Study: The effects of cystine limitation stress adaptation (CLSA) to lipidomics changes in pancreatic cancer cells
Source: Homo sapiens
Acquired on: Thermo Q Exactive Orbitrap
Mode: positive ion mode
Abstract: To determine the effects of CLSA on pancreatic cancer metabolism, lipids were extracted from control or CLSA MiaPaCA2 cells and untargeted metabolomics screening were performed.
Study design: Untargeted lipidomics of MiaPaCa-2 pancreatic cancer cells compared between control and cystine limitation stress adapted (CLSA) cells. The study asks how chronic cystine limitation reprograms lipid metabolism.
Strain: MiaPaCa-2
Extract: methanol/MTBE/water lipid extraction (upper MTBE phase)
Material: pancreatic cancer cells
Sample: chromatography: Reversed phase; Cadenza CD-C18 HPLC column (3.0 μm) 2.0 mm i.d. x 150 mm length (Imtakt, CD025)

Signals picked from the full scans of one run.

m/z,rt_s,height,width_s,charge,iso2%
286.2378,744,4.3e5,28,-,-
516.3532,744,4.1e5,34,-,-
404.3009,746,1.2e6,104,-,-
737.6036,746,7.8e5,8,-,-
447.3150,746,7.5e5,81,-,-
369.3057,746,6.3e5,8,-,-
346.2588,747,2.3e6,142,-,-
937.5135,747,1.2e6,27,-,-
549.4165,747,7.7e5,9,-,-
314.1962,747,7.0e5,25,-,-
345.2466,747,4.8e5,124,-,-
496.3118,747,4.4e5,11,-,-
152.0707,747,4.2e5,55,-,-
480.2805,747,4.2e5,24,-,-
590.3900,747,4.0e5,16,-,-
307.1947,747,3.8e5,23,-,-
486.3065,747,3.5e5,28,-,-
401.2731,747,3.4e5,30,-,-
433.2993,750,7.8e5,183,-,-
504.4781,752,1.1e6,10,-,-
159.1938,752,6.6e5,256,-,-
334.2588,752,5.3e5,97,-,-
356.2795,752,5.1e5,72,-,-
258.1700,752,4.3e5,16,-,-
502.3011,752,3.8e5,12,-,-
394.2073,752,3.6e5,12,-,-
536.4080,755,2.5e6,14,1,-
316.2483,755,1.2e6,138,-,-
244.1544,755,8.0e5,317,-,-
300.2170,755,4.9e5,66,-,-
187.0966,755,3.8e5,36,-,-
580.3692,755,3.4e5,110,-,-
791.5634,757,5.6e5,14,-,-
286.2015,757,4.9e5,19,-,-
338.2172,757,3.7e5,39,-,-
474.2702,757,3.6e5,38,-,-
192.1749,757,3.4e5,33,-,-
505.3899,760,1.0e6,9,-,-
182.9853,760,8.6e5,14,-,-
319.2311,760,4.3e5,17,-,-
372.3109,760,4.3e5,14,-,-
520.3120,760,4.1e5,17,-,-
358.2953,760,3.5e5,36,-,-
257.1384,760,3.5e5,7,-,-
532.4212,761,5.8e5,9,-,-
342.2641,764,4.7e5,40,-,-
461.2942,764,3.9e5,37,-,-
488.2856,764,3.4e5,74,-,-
384.2744,767,5.9e5,101,-,-
472.2907,767,3.6e5,66,-,-
199.2170,769,5.4e5,22,-,-
326.3418,771,1.6e6,10,-,-
476.2858,771,9.1e5,120,-,-
413.4468,771,6.0e5,7,-,-
181.1224,771,4.9e5,24,-,-
537.3464,771,4.8e5,17,-,-
351.2570,771,4.4e5,26,-,-
331.2310,771,4.0e5,15,-,-
450.2333,771,3.7e5,39,-,-
700.4420,774,2.1e6,27,1,-
784.5360,774,1.7e6,26,1,-
490.3012,774,8.5e5,26,-,-
705.3967,774,6.8e5,24,1,-
742.4891,774,5.7e5,24,1,-
756.5043,774,5.6e5,19,-,-
394.2801,774,4.7e5,10,-,-
748.5471,774,4.4e5,10,-,-
507.3364,774,4.2e5,27,-,-
348.2744,776,7.4e5,97,-,-
538.4238,776,7.1e5,9,-,-
416.3736,776,5.4e5,39,-,-
202.1439,776,4.0e5,12,-,-
333.2103,776,3.7e5,116,-,-
213.1486,776,3.5e5,36,-,-
458.4206,779,6.1e5,16,-,-
770.5199,779,5.6e5,22,-,-
423.2787,779,4.0e5,22,-,-
444.4049,779,3.7e5,22,-,-
486.4517,779,3.6e5,35,-,-
520.3486,781,1.5e6,317,-,-
388.3421,781,9.1e5,19,-,-
472.4364,781,8.9e5,12,-,-
371.3154,781,6.5e5,9,-,-
500.4676,781,5.2e5,22,-,-
197.1174,781,4.3e5,67,-,-
316.2847,781,4.0e5,24,-,-
608.3639,781,3.5e5,31,-,-
538.3231,781,3.5e5,12,-,-
329.0052,783,7.1e5,171,-,-
292.1392,783,3.5e5,21,-,-
153.0911,786,7.6e5,280,-,-
227.1278,786,6.2e5,47,-,-
289.2205,786,3.7e5,28,-,-
437.3454,786,3.5e5,31,-,-
418.3678,788,2.1e6,11,-,-
444.2957,788,8.6e5,288,-,-
173.2095,788,8.5e5,211,-,-
401.3414,788,5.2e5,9,-,-
152.1071,788,3.5e5,79,-,-
388.2694,790,2.6e6,320,-,-
